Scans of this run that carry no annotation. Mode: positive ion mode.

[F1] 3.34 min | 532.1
257.1,999;
285.0,446;
279.0,438;
276.0,335;
285.5,167;
258.1,166;
276.5,119;
286.0,35;
280.0,33;
277.0,32;
163.0,32;
123.0,31;
259.1,19;
297.1,19;
404.1,15;
331.0,13;
286.5,11;
287.0,11

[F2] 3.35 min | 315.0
285.0,999;
276.0,756;
285.5,541;
137.0,496;
313.0,463;
175.0,436;
234.0,406;
123.0,377;
257.1,268;
276.5,253;
163.0,250;
239.0,244;
204.0,196;
149.0,178;
179.0,161;
229.1,130;
95.0,125;
196.0,124;
105.0,124;
161.0,121;
178.9,121;
195.0,113;
227.0,112;
225.0,109;
258.1,97;
252.9,93;
79.0,85;
124.0,82

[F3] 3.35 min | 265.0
205.0,999;
175.0,775;
196.0,278;
205.5,189;
79.0,188;
175.5,104;
184.0,79;
206.0,76;
196.5,65;
197.5,61;
166.0,52;
162.0,29;
198.0,27;
226.0,26;
204.0,26;
161.0,22;
206.5,21;
157.0,20;
185.0,19;
203.0,19;
176.0,18;
209.0,18;
229.0,18;
226.0,17;
187.0,17;
227.0,16;
207.0,16;
257.0,15

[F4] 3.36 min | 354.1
285.0,999;
276.0,739;
331.0,345;
205.0,282;
285.5,272;
276.5,261;
234.0,109;
257.1,105;
349.0,96;
175.0,90;
163.0,87;
160.0,85;
137.0,71;
239.0,69;
132.0,69;
313.0,64;
286.0,63;
123.0,61;
226.0,58;
277.0,58;
196.0,51;
205.5,48;
332.0,45;
279.0,30;
213.9,30;
206.0,28;
225.0,28;
258.1,24

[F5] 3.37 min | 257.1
123.0,999;
107.0,917;
95.0,717;
163.0,480;
135.0,401;
137.0,338;
255.0,194;
199.0,147;
121.0,122;
121.0,108;
257.1,90;
108.0,67;
239.0,66;
119.0,65;
124.0,58;
105.0,53;
91.0,52;
181.0,50;
165.0,49;
227.0,44;
96.0,41;
136.0,41;
164.0,35;
103.0,32;
138.0,31;
153.0,31;
229.1,29;
183.1,27

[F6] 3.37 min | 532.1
257.1,999;
279.0,413;
285.0,209;
258.1,175;
276.0,171;
285.5,69;
276.5,52;
163.0,42;
123.0,39;
280.0,39;
277.0,32;
259.1,27;
297.1,19;
286.0,17;
284.0,11

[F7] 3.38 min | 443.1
285.0,999;
276.0,738;
285.5,345;
276.5,258;
331.0,163;
257.1,113;
163.0,102;
349.0,98;
286.0,73;
241.0,56;
199.1,45;
303.0,43;
277.0,40;
365.1,38;
247.0,31;
219.0,28;
278.0,28;
276.3,28;
137.0,27;
234.0,27;
301.0,26;
135.0,24;
313.0,23;
231.0,22;
286.5,22;
226.0,22;
123.0,21;
229.1,20

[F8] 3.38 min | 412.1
205.0,999;
381.0,523;
257.1,477;
226.0,470;
205.5,469;
363.0,310;
206.0,231;
382.0,222;
196.0,196;
412.0,191;
123.0,190;
351.0,187;
163.0,177;
226.5,161;
333.0,148;
79.0,133;
331.0,129;
364.0,127;
227.0,121;
175.0,113;
258.1,110;
216.0,99;
235.0,93;
345.0,93;
207.0,92;
301.0,92;
337.1,90;
197.0,85

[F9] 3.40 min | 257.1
107.0,999;
123.0,997;
95.0,746;
163.0,540;
135.0,477;
137.0,358;
121.0,135;
121.0,112;
199.0,92;
257.1,92;
255.0,91;
124.0,88;
108.0,86;
239.0,83;
98.9,61;
119.0,58;
164.0,57;
136.0,51;
105.0,48;
165.0,47;
96.0,38;
91.0,37;
229.1,34;
103.0,34;
135.0,32;
153.0,31;
116.9,30;
211.0,28

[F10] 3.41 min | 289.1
153.0,999;
163.0,423;
135.0,147;
289.1,122;
145.0,80;
154.0,73;
117.0,52;
164.0,38;
123.0,32;
171.0,27;
139.0,24;
179.0,19;
287.0,13;
159.0,13;
107.0,13;
187.0,13;
271.0,13;
136.0,11;
89.0,10;
111.0,10

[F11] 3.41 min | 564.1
279.0,999;
257.1,847;
423.0,824;
381.0,691;
363.0,473;
289.1,421;
424.0,259;
441.0,202;
163.0,198;
382.0,146;
258.1,145;
123.0,141;
364.0,125;
280.0,119;
345.0,106;
425.0,93;
442.1,91;
297.1,86;
276.0,82;
285.0,80;
405.0,77;
427.0,72;
560.8,56;
305.1,55;
290.1,48;
276.5,45;
426.0,44;
385.0,43

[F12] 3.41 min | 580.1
289.1,999;
381.0,349;
439.0,286;
163.0,274;
257.1,272;
363.0,266;
438.0,258;
290.1,208;
305.1,173;
440.0,121;
233.0,104;
155.0,80;
153.0,77;
382.0,75;
279.0,74;
420.0,72;
258.1,62;
421.0,61;
305.6,48;
345.0,43;
349.0,41;
346.0,40;
301.0,38;
286.0,37;
441.0,37;
225.1,37;
443.0,36;
364.0,35

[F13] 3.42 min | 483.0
381.0,999;
363.0,606;
285.0,335;
225.1,293;
276.0,264;
345.0,244;
423.0,220;
382.0,158;
285.5,147;
327.0,110;
364.0,89;
255.0,73;
199.1,63;
441.1,56;
211.0,55;
226.1,51;
276.5,50;
383.0,44;
425.3,42;
289.0,40;
313.0,37;
137.0,35;
346.0,34;
207.0,33;
225.0,33;
229.0,32;
237.0,32;
359.0,31

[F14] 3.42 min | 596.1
287.0,999;
337.1,282;
288.0,150;
289.0,83;
338.1,77;
257.1,66;
163.0,61;
305.1,29;
339.1,27;
215.0,25;
155.0,24;
311.0,20;
452.9,20;
290.1,20;
285.0,18;
449.1,17;
596.2,17;
341.0,16;
276.0,15;
381.0,15;
343.1,14;
105.0,14;
363.0,13;
343.0,12;
421.0,12;
336.1,11;
345.0,10

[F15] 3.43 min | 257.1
123.0,999;
107.0,970;
95.0,652;
163.0,539;
135.0,385;
137.0,327;
121.0,102;
199.0,101;
121.0,101;
257.1,83;
255.0,75;
98.9,73;
108.0,71;
239.0,68;
119.0,65;
124.0,54;
91.0,53;
103.0,51;
164.0,47;
165.0,46;
105.0,44;
116.9,37;
96.0,37;
101.9,36;
136.0,31;
227.0,30;
135.0,29;
229.1,27

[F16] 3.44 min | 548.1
411.0,999;
257.1,618;
285.0,545;
276.0,455;
276.5,325;
393.0,223;
351.0,204;
289.1,164;
469.1,155;
412.0,144;
285.5,138;
123.0,127;
363.0,126;
163.0,125;
381.0,123;
413.0,118;
258.1,83;
331.0,65;
286.0,59;
394.0,59;
395.0,57;
407.1,52;
256.1,50;
284.0,47;
369.0,47;
408.0,46;
349.0,45;
274.1,44

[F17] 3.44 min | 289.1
287.0,999;
153.0,109;
289.0,32;
135.0,29;
241.0,15;
269.0,14;
161.0,12

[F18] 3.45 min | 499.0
425.0,999;
395.0,946;
419.0,815;
377.0,814;
421.0,353;
365.0,247;
379.0,210;
359.0,193;
420.0,166;
378.0,158;
439.0,158;
396.0,139;
437.0,136;
257.1,130;
287.0,121;
436.0,103;
422.0,93;
123.0,90;
163.0,77;
361.0,75;
343.0,63;
380.0,63;
397.0,55;
426.0,55;
424.0,54;
285.0,48;
376.0,45;
360.0,44

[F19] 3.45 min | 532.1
287.0,999;
303.0,281;
361.0,249;
379.0,238;
257.1,163;
395.0,140;
288.0,140;
304.0,113;
377.0,105;
279.0,88;
421.0,78;
437.0,70;
258.1,70;
362.0,59;
132.1,56;
422.0,53;
275.1,51;
380.0,49;
439.0,43;
123.0,42;
337.1,33;
276.2,31;
343.0,31;
129.1,30;
226.1,29;
277.0,27;
243.1,27

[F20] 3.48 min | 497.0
419.0,999;
377.0,744;
395.0,459;
420.0,244;
359.0,238;
421.0,189;
436.0,172;
378.0,130;
379.0,110;
439.0,100;
437.0,95;
287.0,82;
396.0,68;
375.0,62;
376.0,60;
417.0,56;
360.0,55;
418.0,43;
455.0,41;
438.0,33;
422.0,33;
404.0,28;
373.0,25;
390.0,22;
343.0,19;
440.0,19;
380.0,17;
361.0,17

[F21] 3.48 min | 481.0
379.0,999;
361.0,700;
421.0,342;
381.0,300;
380.0,189;
362.0,160;
423.0,120;
363.0,120;
287.0,109;
303.0,98;
422.0,88;
395.0,68;
343.0,60;
304.0,57;
377.0,54;
439.0,45;
325.0,41;
199.1,39;
345.0,33;
418.0,33;
441.0,29;
326.0,27;
327.0,27;
419.0,25;
437.0,25;
225.1,24;
382.0,24;
359.0,23

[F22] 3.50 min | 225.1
225.1,999;
210.1,417;
211.1,49;
157.0,26;
183.1,19;
167.0,18;
209.1,18;
208.1,17;
168.0,16;
130.0,12;
184.1,10;
143.0,10;
165.0,9;
198.1,8;
140.0,8;
163.0,7;
154.0,7;
115.0,7;
141.0,6;
161.0,6;
181.0,6;
142.0,6;
158.0,5

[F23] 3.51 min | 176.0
117.5,999;
95.0,668;
108.5,525;
116.0,393;
125.0,261;
104.0,233;
86.0,212;
118.5,104;
126.5,101;
99.4,75;
118.0,62;
101.0,57;
76.9,54;
96.0,54;
109.4,52;
87.4,48;
146.0,46;
117.0,46;
96.5,44;
107.0,43;
109.0,31;
126.0,29;
95.5,25;
116.5,25;
119.5,23;
67.9,21;
86.9,21;
109.9,20

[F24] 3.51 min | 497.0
419.0,999;
377.0,818;
395.0,566;
420.0,217;
378.0,213;
436.0,204;
359.0,199;
421.0,145;
437.0,107;
439.0,103;
379.0,99;
375.0,77;
396.0,72;
417.0,70;
376.0,69;
287.0,55;
373.0,47;
360.0,35;
199.1,35;
404.0,32;
438.0,32;
361.0,27;
434.0,27;
341.0,26;
374.0,26;
288.0,23;
343.0,23;
422.0,22

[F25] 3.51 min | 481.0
379.0,999;
361.0,646;
421.0,406;
303.0,276;
380.0,201;
343.0,191;
422.0,174;
287.0,152;
395.0,143;
381.0,131;
423.0,127;
362.0,126;
377.0,111;
363.0,110;
439.1,76;
437.0,62;
325.0,61;
304.0,57;
457.1,47;
107.0,45;
199.1,44;
359.0,44;
419.0,41;
396.0,40;
369.0,38;
110.0,37;
277.1,36;
420.0,35

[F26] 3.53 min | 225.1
225.1,999;
210.1,409;
211.1,57;
183.1,26;
157.0,24;
209.1,22;
168.0,18;
140.0,17;
208.1,15;
167.0,15;
184.1,14;
161.0,10;
181.0,10;
163.0,10;
142.0,8;
141.0,7;
156.0,7;
115.0,7;
185.9,6;
130.0,6;
165.0,6;
145.9,6;
143.0,6;
147.9,6;
155.0,6

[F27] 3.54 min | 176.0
117.5,999;
95.0,666;
108.5,527;
116.0,390;
125.0,289;
86.0,255;
104.0,247;
126.5,96;
118.5,95;
99.4,83;
118.0,66;
76.9,59;
109.4,55;
146.0,49;
117.0,48;
87.4,47;
96.5,45;
101.0,44;
96.0,39;
107.0,33;
126.0,31;
109.0,30;
119.5,26;
109.9,25;
67.9,24;
119.0,23;
95.5,21;
90.4,20

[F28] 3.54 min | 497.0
419.0,999;
377.0,825;
395.0,635;
359.0,251;
420.0,246;
378.0,173;
379.0,131;
436.0,129;
396.0,101;
421.0,93;
437.0,85;
287.0,77;
375.0,62;
360.0,51;
439.0,50;
417.0,41;
376.0,41;
422.0,34;
373.0,33;
380.0,33;
225.1,26;
404.0,26;
455.0,25;
399.0,25;
343.0,24;
303.0,23;
361.0,23;
381.0,22

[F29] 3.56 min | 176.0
117.5,999;
95.0,626;
108.5,517;
116.0,387;
125.0,272;
86.0,235;
104.0,221;
118.5,101;
126.5,97;
99.4,79;
118.0,63;
76.9,60;
117.0,59;
109.4,55;
101.0,46;
146.0,44;
96.5,43;
87.4,41;
107.0,38;
96.0,36;
126.0,33;
109.0,32;
116.5,29;
90.4,25;
109.9,25;
95.5,22;
67.9,21;
119.0,20

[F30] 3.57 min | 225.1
225.1,999;
210.1,407;
211.1,56;
157.0,24;
209.1,23;
183.1,20;
208.1,18;
168.0,17;
140.0,16;
167.0,16;
163.0,15;
181.0,12;
142.0,10;
184.1,9;
155.0,9;
169.0,9;
154.0,8;
161.0,8;
145.9,8;
115.0,7;
156.0,6;
130.0,6;
185.9,6;
223.1,5

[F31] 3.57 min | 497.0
419.0,999;
377.0,832;
395.0,476;
359.0,230;
420.0,227;
378.0,155;
379.0,143;
396.0,108;
436.0,98;
421.0,96;
376.0,76;
287.0,76;
437.0,73;
360.0,63;
375.0,52;
417.0,52;
418.0,44;
439.0,41;
422.0,40;
455.0,32;
225.1,26;
361.0,25;
357.0,24;
199.1,23;
373.0,23;
438.0,22;
393.0,22;
303.0,19

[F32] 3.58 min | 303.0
303.0,999;
226.1,306;
229.0,145;
153.0,126;
257.0,95;
137.0,62;
201.0,49;
285.0,45;
274.0,44;
205.0,36;
183.0,31;
227.1,30;
165.0,23;
161.0,22;
223.0,20;
173.0,19;
230.0,18;
286.0,17;
301.0,17;
109.0,16;
247.0,16;
175.0,15;
187.0,14;
121.0,14;
228.0,13;
258.0,13;
211.0,12;
159.0,12

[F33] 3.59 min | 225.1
225.1,999;
210.1,412;
211.1,45;
157.0,27;
183.1,27;
209.1,26;
161.0,23;
168.0,23;
163.0,22;
208.1,19;
167.0,17;
198.1,17;
130.0,14;
145.9,14;
142.0,14;
169.0,14;
115.0,13;
184.1,13;
185.9,10;
154.0,10;
140.0,9;
181.0,8;
147.9,8;
165.0,7;
212.1,6;
143.0,6;
171.1,6

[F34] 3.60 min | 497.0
377.0,999;
419.0,998;
395.0,610;
359.0,256;
420.0,200;
378.0,155;
379.0,135;
417.0,110;
436.0,97;
421.0,96;
437.0,81;
199.1,76;
396.0,76;
287.0,68;
439.0,57;
376.0,55;
418.0,48;
360.0,43;
375.0,37;
422.0,35;
303.0,30;
154.9,29;
225.1,28;
403.9,25;
373.0,25;
381.0,24;
373.0,22;
397.0,22

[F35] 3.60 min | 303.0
303.0,999;
226.1,328;
153.0,147;
229.0,136;
227.1,108;
137.0,88;
257.0,86;
285.0,63;
201.0,55;
165.0,49;
247.0,45;
175.0,40;
205.0,33;
121.0,25;
274.0,24;
223.0,23;
230.0,23;
301.0,20;
163.0,19;
163.0,18;
219.0,18;
166.0,17;
301.1,17;
161.0,16;
171.0,16;
183.0,15;
195.0,14;
187.0,13

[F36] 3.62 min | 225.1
225.1,999;
210.1,427;
211.1,54;
168.0,21;
161.0,21;
183.0,20;
209.1,18;
163.0,18;
157.0,18;
130.0,17;
145.9,14;
208.1,13;
140.0,13;
167.0,12;
169.0,12;
142.0,11;
165.0,10;
147.9,9;
184.1,9;
198.1,9;
181.0,8;
197.0,8;
154.0,8;
212.1,8;
187.9,7;
147.0,6;
143.0,6;
195.1,6

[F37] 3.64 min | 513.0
349.0,999;
331.0,795;
107.0,402;
350.0,397;
332.0,394;
275.1,289;
287.0,232;
169.0,181;
353.0,150;
451.9,143;
435.0,130;
351.1,128;
453.0,104;
108.0,102;
276.1,96;
335.0,95;
333.0,89;
391.0,86;
313.0,83;
393.0,56;
388.9,56;
199.1,48;
391.0,45;
149.0,44;
245.0,41;
243.0,38;
363.0,37;
393.0,36

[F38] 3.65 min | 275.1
107.0,999;
169.0,102;
243.0,81;
108.0,70;
151.0,53;
225.0,46;
199.1,42;
79.0,36;
261.0,24;
207.0,23;
127.0,17;
79.0,11

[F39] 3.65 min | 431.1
331.0,999;
349.0,813;
107.0,776;
169.0,346;
275.1,290;
313.0,183;
332.0,162;
350.1,117;
314.0,52;
108.0,48;
276.1,48;
243.0,39;
149.0,37;
225.0,37;
294.5,30;
287.0,29;
247.0,29;
367.1,28;
231.1,28;
261.0,27;
127.0,26;
351.0,26;
287.5,26

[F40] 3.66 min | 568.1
349.0,999;
275.1,975;
331.0,778;
107.0,592;
297.1,379;
169.0,298;
276.1,171;
350.1,168;
332.0,123;
313.0,109;
149.0,54;
351.1,36;
108.0,34;
294.0,32;
543.1,31;
298.1,28;
353.0,26;
277.1,25;
333.0,23;
170.0,20;
335.0,18;
314.0,16;
315.1,12;
305.1,10;
545.1,10;
127.0,10

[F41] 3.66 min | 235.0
225.0,999;
79.0,750;
207.0,651;
107.0,539;
189.0,262;
219.0,250;
183.0,245;
201.0,213;
205.0,177;
135.0,135;
181.0,127;
211.0,116;
152.9,107;
179.0,104;
193.0,93;
226.0,91;
175.0,80;
175.5,80;
146.0,78;
121.0,73;
119.0,72;
176.9,72;
197.0,70;
200.0,70;
98.9,67;
229.0,67;
231.0,65;
202.0,65

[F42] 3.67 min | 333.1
195.0,999;
149.0,562;
213.0,506;
177.0,494;
216.0,340;
331.0,312;
107.0,282;
197.9,244;
98.9,201;
116.9,133;
255.0,129;
135.0,115;
179.9,101;
313.0,85;
169.0,82;
105.0,77;
196.0,67;
243.0,65;
150.0,50;
197.0,50;
101.9,46;
276.0,46;
179.0,41;
258.0,38;
331.2,34;
153.0,30;
275.1,30;
261.0,30

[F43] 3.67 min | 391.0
331.0,999;
349.0,498;
313.0,235;
332.0,219;
243.0,188;
149.0,183;
350.0,99;
107.0,92;
261.0,74;
118.0,57;
225.0,56;
345.0,43;
149.0,39;
295.0,35;
389.2,34;
273.0,33;
207.0,33;
314.0,31;
188.9,29;
333.0,27;
167.0,27;
190.9,25;
335.0,25;
154.9,24;
105.0,23;
315.0,22;
244.0,22;
305.1,22

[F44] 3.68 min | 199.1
184.0,999;
199.1,926;
185.0,114;
157.0,85;
158.0,79;
131.0,63;
182.0,45;
156.0,34;
130.0,24;
183.0,18;
142.0,15;
132.0,14;
155.0,14;
129.0,13;
128.0,12

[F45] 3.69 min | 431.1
331.0,999;
349.0,783;
107.0,653;
169.0,354;
353.1,348;
275.1,344;
313.0,227;
332.0,187;
350.1,185;
303.0,121;
243.0,86;
276.1,85;
265.0,71;
354.1,67;
231.1,65;
239.0,62;
118.0,61;
108.0,57;
110.0,57;
295.0,51;
143.0,47;
315.5,47;
129.1,45;
355.1,44;
304.0,42;
177.0,41;
263.0,40;
431.1,40

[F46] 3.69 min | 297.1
161.0,999;
221.0,695;
237.0,242;
143.0,165;
206.0,150;
105.0,105;
179.0,96;
145.9,78;
147.0,44;
177.0,40;
239.0,39;
151.0,37;
125.0,36

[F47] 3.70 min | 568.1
297.1,999;
349.0,501;
275.1,500;
331.0,469;
107.0,354;
169.0,165;
298.1,136;
271.0,112;
276.1,100;
350.1,96;
332.0,67;
313.0,49;
315.1,46;
108.0,40;
287.0,34;
163.0,30;
337.1,28;
294.0,27;
272.0,22;
338.1,22;
149.0,22;
353.0,21;
303.0,20;
428.1,16;
333.0,16;
277.1,15;
245.0,14;
377.0,14

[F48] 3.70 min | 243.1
133.0,999;
105.0,537;
107.0,510;
123.0,308;
134.0,111;
184.9,99;
200.0,98;
95.0,87;
171.9,68;
149.0,66;
200.0,65;
119.0,64;
137.0,63;
120.0,58;
166.9,58;
121.0,55

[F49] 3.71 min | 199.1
184.0,999;
199.1,823;
185.0,115;
157.0,96;
158.0,78;
131.0,71;
182.0,42;
156.0,27;
130.0,24;
183.0,18;
142.0,14;
128.0,13;
159.0,10

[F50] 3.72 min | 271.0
271.0,999;
153.0,146;
243.0,99;
107.0,59;
225.0,53;
79.0,50;
261.0,33;
119.0,32;
145.0,23;
207.0,20;
243.0,15;
148.9,15;
121.0,14;
171.0,13;
210.9,13;
189.0,12;
167.0,11;
163.0,11;
244.0,10;
154.0,9;
219.0,8;
201.0,8;
257.0,7;
91.0,7;
120.0,7;
165.0,7;
265.0,7;
225.0,6

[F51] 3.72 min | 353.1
353.1,999;
107.0,321;
150.0,203;
338.1,179;
331.0,175;
349.0,133;
146.0,127;
337.1,121;
169.0,107;
160.0,72;
79.0,67;
177.0,67;
123.0,63;
137.0,61;
187.0,59;
292.1,57;
108.0,49;
116.0,46;
151.0,44;
321.1,43;
310.1,42;
163.0,42;
125.0,41;
339.1,41;
275.1,40;
159.0,39;
265.1,38;
332.0,37

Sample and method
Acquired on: impact HD
Run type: standard
Material: chemical mixture standard (5 uM)
Dataset: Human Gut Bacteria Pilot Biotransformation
